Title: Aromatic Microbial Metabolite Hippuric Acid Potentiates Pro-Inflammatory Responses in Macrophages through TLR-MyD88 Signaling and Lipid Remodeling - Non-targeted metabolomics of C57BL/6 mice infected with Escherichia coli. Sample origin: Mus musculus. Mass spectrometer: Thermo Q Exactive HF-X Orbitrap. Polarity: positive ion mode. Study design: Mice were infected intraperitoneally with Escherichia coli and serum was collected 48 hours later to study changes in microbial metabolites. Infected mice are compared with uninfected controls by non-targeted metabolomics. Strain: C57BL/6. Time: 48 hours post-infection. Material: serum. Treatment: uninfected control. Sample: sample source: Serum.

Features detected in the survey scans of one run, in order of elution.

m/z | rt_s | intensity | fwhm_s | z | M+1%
175.0893 | 485 | 4.5e5 | 9 | - | -
276.1560 | 485 | 3.8e5 | 9 | - | -
190.1192 | 485 | 3.2e5 | 10 | - | -
229.1189 | 486 | 6.4e6 | 21 | 1 | 11
151.0970 | 486 | 3.9e6 | 30 | - | -
197.0902 | 486 | 2.1e6 | 9 | - | -
248.1134 | 486 | 1.6e6 | 9 | 1 | 9
315.1590 | 486 | 1.3e6 | 29 | - | -
175.1038 | 486 | 1.3e6 | 8 | - | -
175.1047 | 486 | 1.1e6 | 8 | - | -
74.0967 | 486 | 1.0e6 | 50 | - | -
284.1345 | 486 | 7.1e5 | 8 | - | -
156.1024 | 486 | 4.9e5 | 11 | - | -
175.1143 | 486 | 4.8e5 | 7 | - | -
129.1026 | 486 | 3.4e5 | 9 | - | -
175.0900 | 486 | 3.4e5 | 7 | - | -
175.0993 | 486 | 3.4e5 | 9 | - | -
349.2088 | 486 | 3.3e5 | 8 | - | -
286.1403 | 487 | 1.6e6 | 14 | 1 | 14
365.1749 | 487 | 7.5e5 | 9 | - | -
252.1084 | 487 | 5.9e5 | 10 | - | -
98.0604 | 487 | 4.9e5 | 9 | - | -
333.1696 | 487 | 4.3e5 | 10 | - | -
386.1961 | 487 | 3.4e5 | 8 | - | -
163.0605 | 488 | 9.3e5 | 15 | - | -
202.0691 | 488 | 7.3e5 | 18 | - | -
332.0957 | 490 | 3.9e5 | 9 | - | -
116.0710 | 491 | 6.4e6 | 7 | - | -
195.1233 | 491 | 2.9e6 | 113 | - | -
156.9911 | 491 | 4.6e5 | 45 | - | -
310.1138 | 492 | 8.9e5 | 11 | 1 | 16
322.1074 | 492 | 8.7e5 | 10 | 1 | 14
274.0928 | 492 | 6.8e5 | 10 | - | -
292.1032 | 492 | 3.4e5 | 11 | - | -
132.0660 | 493 | 1.2e6 | 13 | - | -
208.0644 | 493 | 3.9e5 | 14 | - | -
176.1286 | 494 | 1.1e6 | 11 | 1 | 10
282.0996 | 496 | 3.2e5 | 25 | - | -
59.0607 | 499 | 2.1e6 | 6 | - | -
176.0923 | 500 | 6.0e5 | 14 | - | -
